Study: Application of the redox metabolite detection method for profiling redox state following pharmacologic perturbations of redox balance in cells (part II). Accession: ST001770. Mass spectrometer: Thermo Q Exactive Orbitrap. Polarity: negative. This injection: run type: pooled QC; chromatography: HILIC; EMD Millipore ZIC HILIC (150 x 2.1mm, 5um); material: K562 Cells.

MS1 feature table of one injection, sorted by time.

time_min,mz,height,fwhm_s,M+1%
9.73,717.229,6.4e4,9,-
9.73,681.217,6.3e4,10,17
9.73,659.234,6.2e4,6,-
9.73,337.051,5.7e4,11,36
9.73,514.113,5.7e4,6,-
9.73,226.049,5.6e4,13,-
9.73,556.144,5.5e4,12,-
9.73,163.025,5.2e4,41,-
9.73,224.083,4.8e4,6,-
9.73,152.989,4.7e4,44,-
9.73,307.074,4.5e4,6,-
9.73,238.016,4.0e4,16,-
9.73,372.056,4.0e4,13,-
9.73,307.986,4.0e4,11,-
9.73,105.046,3.7e4,100,-
9.73,265.164,3.6e4,6,-
9.73,98.974,3.4e4,9,-
9.73,228.205,2.9e4,9,-
9.73,242.080,2.7e4,6,-
9.73,238.109,2.7e4,19,-
9.73,242.176,2.7e4,25,-
9.73,317.067,2.7e4,6,-
9.73,329.968,2.7e4,6,-
9.73,224.001,2.5e4,11,-
9.73,267.233,2.3e4,4,-
9.75,365.126,3.2e4,15,-
9.75,357.134,2.4e4,11,-
9.76,373.077,8.4e4,11,-
9.76,196.023,7.3e4,13,-
9.76,167.035,6.4e4,15,-
9.76,379.089,5.7e4,7,-
9.76,145.051,4.9e4,79,-
9.76,77.040,4.6e4,6,-
9.76,248.973,4.2e4,9,-
9.76,137.025,4.0e4,125,-
9.76,221.155,3.8e4,6,-
9.76,353.029,3.7e4,15,-
9.76,320.063,3.0e4,11,-
9.76,221.182,2.8e4,13,-
9.76,260.129,2.3e4,6,-
9.76,293.042,2.3e4,9,-
9.80,174.089,1.3e5,9,-
9.80,131.083,1.2e5,11,-
9.80,208.020,1.1e5,19,-
9.80,118.952,8.6e4,28,-
9.80,105.019,7.2e4,65,-
9.80,267.072,6.6e4,9,-
9.80,222.039,6.5e4,18,-
9.80,181.014,6.3e4,76,-
9.80,242.944,5.4e4,10,-
9.80,351.082,4.6e4,13,-
9.80,163.062,4.4e4,17,-
9.80,246.064,4.3e4,12,-
9.80,273.992,3.7e4,7,-
9.80,262.031,3.2e4,22,-
9.80,391.075,3.1e4,6,-
9.80,234.158,3.0e4,9,-
9.80,450.111,2.6e4,6,-
9.80,365.058,2.5e4,9,-
9.80,535.164,2.5e4,4,-
9.80,380.073,2.3e4,9,-
9.84,301.066,9.7e4,9,-
9.84,177.092,8.8e4,190,-
9.84,180.952,6.9e4,22,-
9.84,165.012,6.4e4,9,-
9.84,226.018,6.3e4,21,-
9.84,481.040,4.7e4,11,-
9.84,314.003,4.4e4,16,-
9.84,294.180,4.3e4,55,-
9.84,92.022,4.0e4,24,-
9.84,123.902,4.0e4,61,-
9.84,266.028,3.3e4,11,-
9.84,116.072,3.3e4,66,-
9.84,113.061,3.2e4,171,-
9.84,306.021,3.1e4,15,-
9.84,381.543,2.9e4,12,-
9.84,168.050,2.7e4,17,-
9.84,96.009,2.3e4,20,-
9.84,291.990,2.2e4,7,-
9.86,244.033,8.8e4,12,-
9.87,95.980,9.4e4,173,-
9.87,160.062,7.0e4,13,-
9.87,330.045,6.9e4,10,-
9.87,155.108,6.0e4,181,-
9.87,169.124,4.4e4,125,-
9.87,200.174,4.1e4,87,-
9.87,315.097,3.9e4,9,-
9.87,152.981,3.5e4,11,-
9.87,155.072,3.1e4,24,-
9.87,199.134,3.1e4,11,-
9.87,329.061,3.0e4,7,-
9.87,308.063,2.9e4,7,-
9.87,116.080,2.9e4,15,-
9.87,353.043,2.8e4,9,-
9.87,520.145,2.5e4,9,-
9.87,301.053,2.5e4,9,-
9.87,471.090,2.5e4,10,-
9.87,348.025,2.5e4,12,-
9.87,369.020,2.4e4,9,-
9.87,375.036,2.4e4,7,-
9.87,345.030,2.3e4,7,-
9.87,352.061,2.2e4,12,-
9.87,277.992,2.1e4,9,-
9.89,337.079,1.2e5,11,-
9.89,686.126,8.9e4,12,32
9.89,371.994,2.6e4,15,-
9.89,284.039,2.4e4,17,-
9.89,300.049,2.4e4,13,-
9.91,287.050,2.1e5,7,-
9.91,194.005,1.6e5,13,-
9.91,88.040,1.6e5,20,-
9.91,547.020,1.0e5,12,-
9.91,272.054,8.3e4,11,-
9.91,137.041,8.2e4,13,-
9.91,158.127,7.5e4,194,-
9.91,259.977,6.5e4,11,-
9.91,708.108,5.4e4,9,-
9.91,96.977,5.3e4,9,-
9.91,234.992,5.2e4,22,-
9.91,190.036,4.7e4,9,-
9.91,326.026,4.7e4,9,-
9.91,127.077,3.7e4,61,-
9.91,359.061,3.7e4,11,-
9.91,205.961,3.6e4,9,-
9.91,299.987,3.6e4,10,-
9.91,278.999,3.0e4,13,-
9.91,323.048,3.0e4,10,-
9.91,287.037,3.0e4,7,-
9.91,253.145,3.0e4,15,-
9.91,293.952,2.9e4,10,-
9.91,309.019,2.9e4,8,-
9.91,273.959,2.8e4,5,-
9.91,183.103,2.7e4,24,-
9.91,309.032,2.6e4,9,-
9.91,141.019,2.5e4,9,-
9.91,223.134,2.4e4,17,-
9.91,262.153,2.4e4,9,-
9.91,443.031,2.1e4,7,-
9.93,356.977,2.5e4,12,-
9.94,212.003,1.1e5,13,-
9.94,239.140,9.3e4,94,-
9.94,435.079,8.7e4,14,-
9.94,187.988,7.2e4,13,-
9.94,251.024,7.1e4,11,-
9.94,143.072,5.8e4,181,-
9.94,136.041,3.9e4,50,-
9.94,254.016,3.0e4,13,-
9.94,317.968,2.9e4,9,-
9.94,199.098,2.8e4,39,-
9.94,126.031,2.6e4,11,-
9.94,236.106,2.5e4,13,-
9.94,331.014,2.4e4,8,-
9.98,192.989,7.0e4,11,-
9.98,277.975,5.2e4,10,-
9.98,119.035,4.0e4,76,-
9.98,146.025,3.3e4,81,-
9.98,235.134,3.0e4,20,-
9.98,565.019,2.8e4,12,-
9.98,105.936,2.8e4,65,-
9.98,194.082,2.6e4,48,-
9.98,541.002,2.6e4,12,-
9.98,229.012,2.5e4,7,-
9.98,548.022,2.5e4,11,-
9.98,125.025,2.5e4,13,-
9.98,284.268,2.3e4,26,-
9.98,93.018,2.3e4,15,-
9.98,299.969,2.3e4,7,-
10.02,154.062,1.3e5,63,-
10.02,142.999,3.6e4,7,-
10.02,185.119,2.9e4,50,-
10.02,143.035,2.9e4,48,-
10.02,226.997,2.7e4,11,-
10.02,312.902,2.2e4,10,-
10.04,448.005,2.4e4,26,-
10.05,487.101,8.7e4,11,20
10.05,165.026,6.0e4,9,-
10.05,446.034,3.8e4,13,-
10.05,166.015,3.0e4,26,-
10.05,345.960,2.7e4,13,-
10.05,393.933,2.4e4,13,-
10.05,297.244,2.3e4,7,-
10.05,280.207,2.3e4,9,-
10.07,447.992,3.0e4,13,-
10.07,466.003,2.9e4,24,-
10.07,437.060,2.4e4,9,-
10.09,415.077,6.7e4,12,-
10.09,265.986,6.1e4,11,-
10.09,393.095,5.0e4,11,-
10.09,288.006,5.0e4,9,-
10.09,632.103,4.1e4,7,-
10.09,429.059,2.6e4,11,-
10.09,172.025,2.6e4,26,-
10.09,159.030,2.5e4,11,-
10.09,236.125,2.4e4,11,-
10.09,211.026,2.3e4,9,-
10.09,425.024,2.2e4,8,-
10.11,247.976,9.4e4,11,-
10.11,654.086,4.3e4,8,-
10.11,465.015,4.1e4,9,-
10.13,443.047,2.3e5,9,8
10.13,231.998,2.3e5,11,-
10.13,272.003,2.2e5,12,-
10.13,273.038,1.6e5,14,11
10.13,120.981,1.2e5,13,-
10.13,293.985,1.0e5,13,-
10.13,253.993,1.0e5,12,-
10.13,287.968,9.7e4,11,-
10.13,311.984,8.2e4,13,-
10.13,351.969,7.4e4,9,-
10.13,165.012,5.5e4,18,-
10.13,313.045,4.9e4,8,-
10.13,465.031,4.8e4,10,-
10.13,676.070,4.6e4,7,-
10.13,233.996,4.5e4,8,-
10.13,259.023,4.2e4,13,-
10.13,289.995,4.2e4,5,-
10.13,443.034,4.2e4,7,-
10.13,487.013,4.2e4,9,-
10.13,274.105,3.7e4,9,-
10.13,359.957,3.6e4,12,-
10.13,329.988,3.4e4,8,-
10.13,164.057,3.4e4,18,-
10.13,459.012,3.4e4,7,-
10.13,604.132,3.0e4,7,-
10.13,480.994,2.6e4,10,-
10.13,353.941,2.5e4,12,-
10.13,502.976,2.4e4,8,-
10.13,486.997,2.3e4,11,-
10.13,311.976,2.3e4,4,-
10.13,698.046,2.2e4,4,-
10.15,271.991,1.6e5,12,20
10.15,247.985,2.5e4,9,-
10.16,112.052,1.9e5,286,-
10.16,323.029,8.8e4,10,-
10.16,839.099,6.3e4,11,-
10.16,130.062,4.7e4,9,-
10.16,171.066,4.5e4,190,-
10.16,298.070,4.1e4,10,-
10.16,861.080,3.9e4,11,-
10.16,250.009,3.8e4,11,-
10.16,76.991,3.7e4,81,-
10.16,187.061,2.7e4,26,-
10.16,173.046,2.4e4,46,-
10.16,305.966,2.3e4,12,-
10.16,327.961,2.3e4,12,-
10.16,228.205,2.2e4,22,-
10.18,613.143,1.6e5,11,26
10.18,644.024,3.3e4,12,-
10.20,628.061,2.2e5,13,18
10.20,650.042,6.8e4,13,18
10.20,346.057,4.1e4,19,-
10.20,154.015,3.7e4,22,-
10.20,672.023,3.5e4,11,-
10.20,111.020,3.1e4,46,-
10.20,380.027,2.8e4,5,-
10.20,111.045,2.4e4,31,-
10.20,459.906,2.3e4,9,-
10.20,309.988,2.1e4,11,-
10.24,295.886,1.4e5,41,-
10.24,168.991,1.2e5,13,-
10.24,297.883,1.0e5,42,-
10.24,172.143,4.4e4,173,-
10.24,299.881,2.8e4,8,-
10.26,258.039,3.6e4,13,-
10.27,112.988,4.0e4,37,-
10.27,292.192,3.2e4,15,-
10.27,260.024,3.1e4,14,-
10.27,168.013,2.6e4,33,-
10.31,187.002,4.3e4,50,-
10.31,459.328,2.9e4,38,-
10.35,130.023,6.5e4,33,-
10.35,168.050,3.1e4,39,-
10.35,105.056,2.3e4,18,-
10.35,105.961,2.2e4,22,-
10.37,253.050,4.3e4,10,-
10.38,152.981,1.2e5,28,-
10.38,192.023,9.4e4,37,-
10.38,260.999,7.8e4,13,-
10.38,252.995,4.0e4,21,-
10.38,142.963,3.0e4,35,-
10.38,159.066,2.8e4,46,-
10.38,383.048,2.2e4,19,-
10.42,239.017,1.9e5,12,-
10.42,347.041,3.5e4,10,-
10.42,130.999,3.1e4,26,-
10.42,318.967,2.4e4,28,-
10.42,174.941,2.2e4,13,-
10.44,270.992,2.3e4,21,-
10.46,380.048,5.0e4,19,-
10.46,254.016,2.8e4,20,-
10.46,166.996,2.6e4,9,-
10.46,300.992,2.6e4,11,-
10.46,226.996,2.4e4,25,-
10.47,256.891,3.0e4,25,-
10.49,140.978,7.1e4,37,-
10.49,132.985,6.0e4,48,-
10.49,192.973,5.6e4,24,-
10.49,213.002,4.2e4,22,-
10.49,157.051,3.4e4,83,-
10.49,206.989,3.3e4,22,-
10.49,138.942,2.7e4,24,-
10.49,187.061,2.7e4,11,-
10.49,109.041,2.6e4,24,-
10.49,240.946,2.3e4,24,-
10.53,74.994,2.3e5,481,-
10.53,229.012,1.1e5,20,-
10.53,96.978,4.7e4,15,-
10.53,75.995,3.6e4,53,-
10.53,112.986,3.6e4,33,-
10.53,167.058,3.2e4,87,-
10.53,116.035,2.9e4,24,-
10.53,140.012,2.7e4,15,-
10.53,166.051,2.2e4,31,-
10.53,254.927,2.1e4,13,-
10.56,244.906,3.5e4,16,-
10.56,288.887,3.1e4,27,-
10.56,174.975,2.5e4,28,-
10.60,122.968,2.2e5,55,-
10.60,180.958,2.0e5,37,16
10.60,222.915,2.0e5,31,-
10.60,246.930,1.8e5,27,16
10.60,228.932,1.8e5,33,-
10.60,162.960,8.3e4,48,-
10.60,238.949,7.9e4,28,27
10.60,148.962,7.8e4,39,-
10.60,280.906,7.1e4,32,-
10.60,294.904,6.9e4,27,-
10.60,206.938,6.4e4,35,-
10.60,206.950,6.3e4,33,-
10.60,312.902,6.0e4,28,-
10.60,188.955,5.6e4,37,-
10.60,328.880,5.2e4,29,-
10.60,166.958,5.0e4,24,-
10.60,245.972,3.4e4,14,-
10.60,134.961,3.1e4,31,-
10.60,328.926,3.0e4,24,-
10.60,224.948,2.5e4,28,-
10.60,227.916,2.4e4,5,-
10.60,134.982,2.3e4,22,-
10.60,394.852,2.3e4,26,-
10.60,338.896,2.2e4,14,-
10.64,140.966,2.0e5,39,13
10.64,172.958,1.5e5,37,-
10.64,262.908,7.2e4,31,-
10.64,172.977,6.3e4,35,-
10.64,263.097,5.1e4,28,-
10.64,346.878,4.9e4,26,-
10.64,154.948,4.4e4,37,-
10.64,286.922,4.1e4,33,-
10.64,352.895,4.1e4,28,-
10.64,334.897,4.0e4,17,-
10.64,304.921,3.4e4,14,-
10.64,214.934,3.2e4,33,-
10.64,158.976,2.7e4,37,-
10.64,184.968,2.7e4,35,-
10.64,250.948,2.2e4,33,-
10.64,111.045,2.2e4,20,-
10.64,412.850,2.1e4,12,-
10.67,204.913,4.6e4,48,-
10.67,206.047,4.3e4,55,-
10.67,116.929,3.1e4,42,-
10.67,182.956,3.0e4,35,-
10.67,283.035,2.8e4,7,-
10.67,355.042,2.7e4,8,-
10.71,243.042,8.4e4,13,-
10.71,183.103,2.7e4,138,-
10.71,412.955,2.5e4,10,-
10.73,333.060,2.0e5,12,11
10.75,194.976,2.3e4,9,-
10.75,227.072,2.3e4,4,-
10.78,241.018,2.3e5,13,17
10.78,263.039,1.5e5,11,-
10.78,219.049,9.8e4,13,-
10.78,125.025,9.7e4,15,-
10.78,105.019,8.9e4,59,-
10.78,133.009,8.4e4,9,-
10.78,213.186,5.3e4,66,-
10.78,322.968,5.1e4,7,-
10.78,346.983,4.9e4,14,25
10.78,221.013,4.7e4,15,-
10.78,149.097,4.5e4,133,-
10.78,193.036,4.3e4,11,-
10.78,257.004,3.3e4,10,-
10.78,285.021,3.2e4,9,-
10.78,146.046,3.0e4,20,-
10.78,260.961,2.8e4,13,-
10.78,366.109,2.5e4,9,-
10.78,431.031,2.3e4,11,-
10.78,274.994,2.3e4,8,-
10.78,346.995,2.2e4,10,-
10.80,403.084,3.0e4,10,-
10.82,259.023,2.4e5,22,-
10.82,99.009,2.0e5,72,-
10.82,256.996,9.7e4,12,-
10.82,245.028,9.3e4,11,-
10.82,367.106,8.8e4,11,-
10.82,217.030,7.9e4,13,-
10.82,141.019,6.8e4,13,-
10.82,154.996,6.6e4,13,-
10.82,72.993,5.9e4,15,-
